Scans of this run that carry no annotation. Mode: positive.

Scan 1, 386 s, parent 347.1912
peaks = {179.0742: 1.000, 221.0854: 0.467, 172.9473: 0.159, 136.9228: 0.132, 154.9365: 0.118, 180.0785: 0.112, 190.9576: 0.104, 151.0781: 0.100, 208.9700: 0.068, 222.0872: 0.055, 341.1297: 0.044, 261.1821: 0.038, 149.1358: 0.037}

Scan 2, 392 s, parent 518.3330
peaks = {184.0777: 1.000, 104.1092: 0.312, 518.3337: 0.216, 185.0802: 0.104, 123.0584: 0.055, 258.1185: 0.046, 125.0055: 0.045, 135.0873: 0.041, 95.0887: 0.041, 335.2644: 0.041, 86.0991: 0.038, 415.1701: 0.034, 500.3333: 0.032, 515.2698: 0.032}

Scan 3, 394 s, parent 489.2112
peaks = {367.1613: 1.000, 325.1505: 0.575, 368.1646: 0.280, 283.1385: 0.255, 326.1533: 0.147, 246.9851: 0.057, 415.1768: 0.043, 284.1396: 0.039}

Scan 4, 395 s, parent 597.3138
peaks = {337.2805: 1.000, 338.2822: 0.272, 155.0146: 0.135, 261.0441: 0.058, 263.2393: 0.057, 98.9867: 0.054, 173.0251: 0.039, 335.0847: 0.038, 147.1190: 0.037, 155.0746: 0.035}

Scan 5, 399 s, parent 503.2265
peaks = {381.1766: 1.000, 339.1653: 0.469, 382.1803: 0.283, 297.1545: 0.140, 340.1683: 0.114, 383.1840: 0.044, 298.1571: 0.030}

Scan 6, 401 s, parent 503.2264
peaks = {381.1767: 1.000, 339.1654: 0.584, 382.1805: 0.330, 297.1526: 0.236, 340.1692: 0.223, 184.0787: 0.046, 123.0582: 0.044, 383.1832: 0.044}

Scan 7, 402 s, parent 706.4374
peaks = {184.0779: 1.000, 706.4368: 0.195, 185.0828: 0.041, 133.0907: 0.038, 125.0012: 0.033}

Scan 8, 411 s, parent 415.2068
peaks = {133.0675: 1.000, 190.9560: 0.523, 172.9463: 0.406, 154.9338: 0.315, 369.1650: 0.261, 313.1485: 0.214, 136.9232: 0.183, 208.9649: 0.174, 387.1790: 0.125, 285.1516: 0.099, 351.1569: 0.077, 134.0685: 0.059, 271.1952: 0.050, 267.1404: 0.046}

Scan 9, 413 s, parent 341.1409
peaks = {299.1317: 1.000, 284.1077: 0.198, 341.1416: 0.163, 300.1360: 0.163, 281.1206: 0.034, 285.1118: 0.034}

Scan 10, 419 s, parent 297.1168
peaks = {255.1043: 1.000, 240.0805: 0.304, 256.1080: 0.157, 237.0952: 0.066, 297.1139: 0.052, 241.0822: 0.042}

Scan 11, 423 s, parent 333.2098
peaks = {165.0939: 1.000, 207.1051: 0.937, 147.0826: 0.136, 208.1083: 0.127, 166.0980: 0.117, 137.0997: 0.055}

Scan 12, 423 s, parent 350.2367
peaks = {207.1048: 1.000, 165.0939: 0.597, 208.1078: 0.108, 147.0826: 0.082, 166.0970: 0.053}

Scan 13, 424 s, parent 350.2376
peaks = {207.1052: 1.000, 165.0943: 0.627, 208.1077: 0.119, 147.0843: 0.103, 166.0948: 0.085, 190.9540: 0.077, 154.9383: 0.051, 136.9258: 0.047, 172.9439: 0.046}

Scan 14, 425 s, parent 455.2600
peaks = {123.0570: 1.000, 369.1669: 0.910, 190.9572: 0.521, 172.9459: 0.442, 154.9350: 0.391, 387.1757: 0.371, 136.9225: 0.267, 351.1564: 0.204, 370.1678: 0.191, 208.9660: 0.108, 388.1811: 0.085, 333.1438: 0.083, 155.0746: 0.067, 395.1933: 0.055}

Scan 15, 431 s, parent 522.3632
peaks = {184.0769: 1.000, 522.3641: 0.276, 104.1098: 0.188, 185.0808: 0.053, 504.3533: 0.053, 125.0027: 0.030}

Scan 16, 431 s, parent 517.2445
peaks = {184.0770: 1.000, 246.9839: 0.493, 425.1948: 0.311, 443.2072: 0.269, 104.1092: 0.221, 149.0170: 0.133, 228.9742: 0.110, 124.9999: 0.105, 426.1975: 0.090, 504.3486: 0.069, 339.2966: 0.067, 444.2093: 0.066, 264.9938: 0.055, 131.0038: 0.048}

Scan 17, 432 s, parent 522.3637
peaks = {184.0770: 1.000, 522.3635: 0.238, 104.1095: 0.210, 125.0018: 0.066, 185.0800: 0.059, 504.3515: 0.041, 86.0990: 0.040, 339.2955: 0.039}

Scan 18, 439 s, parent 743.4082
peaks = {483.3756: 1.000, 484.3795: 0.314, 189.1174: 0.153, 171.1053: 0.072, 125.0992: 0.067, 485.3831: 0.061, 313.2791: 0.060, 184.0783: 0.051, 227.1327: 0.051, 239.2428: 0.048}

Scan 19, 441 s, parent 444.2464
peaks = {207.1056: 1.000, 149.0996: 0.409, 208.1096: 0.165, 165.0960: 0.138, 249.1136: 0.121, 283.1361: 0.083, 145.1040: 0.049, 343.1596: 0.046, 150.0995: 0.046, 166.0950: 0.046, 339.1736: 0.043, 359.2647: 0.040, 381.1701: 0.040, 301.1476: 0.039}

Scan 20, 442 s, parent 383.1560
peaks = {299.1330: 1.000, 341.1440: 0.432, 300.1365: 0.223, 383.1548: 0.117, 342.1469: 0.096, 284.1086: 0.044}

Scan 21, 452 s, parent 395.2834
peaks = {395.2831: 1.000, 155.0734: 0.208, 95.0546: 0.042}

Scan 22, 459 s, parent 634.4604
peaks = {133.0888: 1.000, 247.2112: 0.917, 291.2402: 0.785, 177.1169: 0.529, 165.0938: 0.360, 89.0630: 0.359, 634.4606: 0.303, 617.4391: 0.270, 491.2976: 0.212, 184.0785: 0.189, 221.1446: 0.170, 618.4378: 0.149, 248.2157: 0.138, 175.1014: 0.122}

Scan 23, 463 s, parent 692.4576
peaks = {184.0761: 1.000, 133.0900: 0.464, 391.1589: 0.374, 89.0617: 0.212, 123.0579: 0.203, 177.1153: 0.188, 325.2418: 0.185, 221.1452: 0.110, 504.3144: 0.107, 134.0912: 0.097, 689.5395: 0.091, 168.1103: 0.089, 392.1486: 0.085, 133.0666: 0.081}

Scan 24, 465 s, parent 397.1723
peaks = {313.1492: 1.000, 355.1606: 0.593, 397.1700: 0.235, 314.1516: 0.216, 356.1656: 0.132, 298.1245: 0.102, 295.1403: 0.095, 155.0706: 0.049, 299.1273: 0.039, 357.1668: 0.031}

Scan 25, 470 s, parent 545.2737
peaks = {453.2253: 1.000, 246.9833: 0.926, 471.2365: 0.546, 228.9720: 0.338, 454.2304: 0.292, 167.0254: 0.245, 397.2014: 0.202, 264.9965: 0.185, 472.2448: 0.139, 149.0144: 0.126, 172.9467: 0.105, 131.0046: 0.093, 542.2338: 0.092, 415.2125: 0.088}

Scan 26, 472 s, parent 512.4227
peaks = {133.0894: 1.000, 177.1142: 0.534, 164.9882: 0.458, 123.0576: 0.354, 495.3959: 0.247, 89.0622: 0.192, 85.1034: 0.177}

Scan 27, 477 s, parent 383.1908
peaks = {299.1694: 1.000, 284.1454: 0.299, 300.1724: 0.190, 341.1800: 0.174, 281.1575: 0.158, 253.1606: 0.129, 285.1494: 0.080, 282.1649: 0.064, 139.0772: 0.063, 135.0837: 0.058, 301.1782: 0.047, 238.1422: 0.047, 269.1227: 0.043, 136.0883: 0.040}

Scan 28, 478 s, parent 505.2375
peaks = {123.0579: 1.000, 367.1573: 0.439, 325.1491: 0.188, 368.1607: 0.116, 124.0603: 0.101, 390.1510: 0.069, 391.1541: 0.066, 326.1512: 0.044, 408.1655: 0.038, 283.1377: 0.037, 381.1737: 0.035}

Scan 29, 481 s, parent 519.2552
peaks = {123.0573: 1.000, 124.0619: 0.075, 355.2238: 0.038, 517.3834: 0.036}

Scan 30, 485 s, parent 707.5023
peaks = {707.4954: 1.000, 133.0901: 0.201, 367.2300: 0.181, 309.2838: 0.144, 123.0570: 0.108, 177.1195: 0.085, 124.0865: 0.083, 146.0956: 0.065, 184.0762: 0.065, 221.1262: 0.056, 368.2274: 0.056, 144.0770: 0.055, 310.2891: 0.055}

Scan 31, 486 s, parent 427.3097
peaks = {427.3093: 1.000, 355.2209: 0.022}

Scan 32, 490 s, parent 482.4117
peaks = {480.5214: 1.000, 133.0879: 0.998, 283.1798: 0.777, 89.0626: 0.625, 177.1160: 0.327, 269.2323: 0.196}

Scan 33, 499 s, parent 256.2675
peaks = {256.2683: 1.000, 102.0933: 0.102, 88.0782: 0.046, 116.1096: 0.044, 149.0133: 0.029, 158.1582: 0.023, 131.0060: 0.022, 167.0253: 0.021, 130.1260: 0.020}

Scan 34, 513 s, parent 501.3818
peaks = {501.3820: 1.000, 501.2282: 0.201}

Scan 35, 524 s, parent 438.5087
peaks = {438.5086: 1.000, 207.1042: 0.140, 123.0565: 0.041}

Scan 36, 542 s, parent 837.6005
peaks = {837.5970: 1.000, 574.4973: 0.210, 573.4930: 0.150, 575.4982: 0.106, 835.6726: 0.101, 184.0746: 0.089, 776.5939: 0.077, 652.5997: 0.060, 777.5992: 0.057, 146.9841: 0.046, 653.5998: 0.028, 177.1158: 0.027}

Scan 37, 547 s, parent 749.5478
peaks = {749.5451: 1.000, 709.3839: 0.086, 711.3884: 0.033, 710.3908: 0.032, 184.0787: 0.031, 746.5967: 0.025, 712.3814: 0.015, 438.5158: 0.014, 381.1755: 0.013}

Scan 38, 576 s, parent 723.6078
peaks = {723.6058: 1.000, 123.0524: 0.017, 361.2792: 0.014}

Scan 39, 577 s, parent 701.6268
peaks = {184.0757: 1.000, 384.3293: 0.872, 401.3558: 0.388, 665.6062: 0.261, 385.3348: 0.225, 698.4744: 0.151, 666.6078: 0.147, 699.9867: 0.140, 699.4844: 0.139, 402.3614: 0.120, 698.9782: 0.116, 355.3047: 0.080, 600.5135: 0.071, 601.5244: 0.068}

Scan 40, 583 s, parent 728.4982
peaks = {728.5009: 1.000, 184.0765: 0.290, 117.0905: 0.043, 621.4247: 0.035, 438.5026: 0.033}

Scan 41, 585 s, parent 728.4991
peaks = {728.5000: 1.000, 184.0745: 0.218, 337.1055: 0.075, 123.0570: 0.041, 117.0907: 0.039, 447.2965: 0.037, 389.2530: 0.035, 575.5096: 0.033, 175.1363: 0.030, 157.1073: 0.030, 133.0880: 0.028}

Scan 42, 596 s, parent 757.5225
peaks = {184.0759: 1.000, 757.5218: 0.536, 185.0775: 0.038}

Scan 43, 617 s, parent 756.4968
peaks = {756.4937: 1.000, 184.0754: 0.731, 733.9915: 0.071, 649.4089: 0.044, 575.5090: 0.043, 185.0750: 0.042, 533.3384: 0.038, 707.4508: 0.035, 417.2470: 0.035}

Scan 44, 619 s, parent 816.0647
peaks = {184.0759: 1.000, 816.0663: 0.509, 814.5552: 0.068, 123.0567: 0.058, 337.1075: 0.057, 185.0795: 0.050, 813.6905: 0.035}

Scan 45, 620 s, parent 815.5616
peaks = {184.0754: 1.000, 815.5620: 0.700, 185.0798: 0.065, 123.0568: 0.050, 563.3752: 0.031}

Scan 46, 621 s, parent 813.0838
peaks = {184.0756: 1.000, 185.0777: 0.062, 117.0935: 0.033, 737.5098: 0.031}

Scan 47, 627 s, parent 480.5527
peaks = {480.5533: 1.000, 228.2348: 0.072, 478.5326: 0.062, 256.2682: 0.058, 284.2954: 0.040}

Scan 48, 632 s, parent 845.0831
peaks = {845.0870: 1.000, 843.5742: 0.116, 186.1276: 0.046, 447.2968: 0.044, 505.3329: 0.040, 117.0915: 0.039, 389.2526: 0.035, 621.4278: 0.033, 563.3759: 0.031, 175.1361: 0.024, 679.4651: 0.024, 737.5199: 0.024, 215.1457: 0.019, 184.0781: 0.018}

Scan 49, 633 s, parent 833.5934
peaks = {575.5100: 1.000, 576.5114: 0.368, 447.2994: 0.120, 157.1049: 0.099, 563.3816: 0.097, 175.1328: 0.096, 679.4645: 0.085, 621.4112: 0.084, 117.0915: 0.083, 123.1200: 0.078, 186.1262: 0.071, 389.2532: 0.070, 505.3370: 0.062, 577.5192: 0.061}

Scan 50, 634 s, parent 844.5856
peaks = {844.5847: 1.000, 505.3347: 0.059, 447.2961: 0.046, 679.4675: 0.045, 795.5483: 0.040, 563.3748: 0.040, 737.5077: 0.036, 621.4180: 0.032, 157.1059: 0.028, 117.0961: 0.025, 738.5174: 0.023, 123.0582: 0.023, 175.1327: 0.022, 389.2619: 0.020}

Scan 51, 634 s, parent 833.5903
peaks = {575.5090: 1.000, 576.5118: 0.381, 117.0925: 0.136, 505.3338: 0.119, 233.1761: 0.109, 563.3843: 0.109, 447.2945: 0.105, 621.4246: 0.105, 175.1373: 0.100, 389.2593: 0.096, 679.4536: 0.095, 737.5057: 0.082, 115.0774: 0.078, 184.0755: 0.074}

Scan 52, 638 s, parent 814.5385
peaks = {814.5352: 1.000, 184.0760: 0.667, 264.2714: 0.100, 417.2484: 0.078, 123.0563: 0.067, 185.0790: 0.051, 649.4179: 0.045, 792.0371: 0.043, 200.1197: 0.041, 475.2853: 0.041, 591.3768: 0.037, 87.0458: 0.032, 533.3421: 0.032, 265.2737: 0.031}

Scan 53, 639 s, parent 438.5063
peaks = {438.5046: 1.000, 123.0575: 0.101, 85.1036: 0.049}

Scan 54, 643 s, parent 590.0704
peaks = {590.0704: 1.000, 587.5513: 0.181, 310.3146: 0.165, 588.5450: 0.112, 123.0557: 0.097}

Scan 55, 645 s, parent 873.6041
peaks = {873.6041: 1.000, 447.2988: 0.065, 737.5021: 0.045, 679.4655: 0.044, 123.0578: 0.044, 186.1217: 0.037, 175.1336: 0.034, 505.3421: 0.033, 621.4218: 0.032, 563.3760: 0.032, 795.5527: 0.031, 331.2166: 0.028, 117.0929: 0.027, 389.2510: 0.024}

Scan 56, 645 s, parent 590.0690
peaks = {590.0660: 1.000, 587.5472: 0.118, 308.2935: 0.076, 588.5483: 0.066, 447.2925: 0.065, 310.3104: 0.059, 505.3374: 0.054, 563.3878: 0.051}

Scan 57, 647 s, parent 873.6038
peaks = {873.6032: 1.000, 123.0569: 0.043, 447.2961: 0.042, 505.3405: 0.039, 795.5443: 0.039, 563.3778: 0.036, 157.1227: 0.029, 853.5905: 0.029, 331.2194: 0.025, 175.1360: 0.024, 186.1252: 0.021, 115.0774: 0.021, 389.2526: 0.020, 871.6593: 0.018}

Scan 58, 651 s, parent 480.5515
peaks = {480.5523: 1.000, 478.5282: 0.054}

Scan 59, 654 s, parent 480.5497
peaks = {480.5547: 1.000, 478.5389: 0.050}

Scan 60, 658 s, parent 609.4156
peaks = {609.4166: 1.000, 389.2573: 0.089, 447.2957: 0.084, 331.2151: 0.061, 467.3119: 0.055, 438.7932: 0.042, 236.2437: 0.039, 505.3303: 0.034, 313.1975: 0.033, 563.3784: 0.031}

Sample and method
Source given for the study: food metagenome
MS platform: maXis
Preparation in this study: Standard ethanol extraction of food; C18 reversed-phase UHPLC, Bruker maXis Impact, positive polarity LC-MS/MS.
Method: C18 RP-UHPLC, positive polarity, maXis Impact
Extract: ethanol
Material: food
Data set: GFOP - Food - Plate9 complex
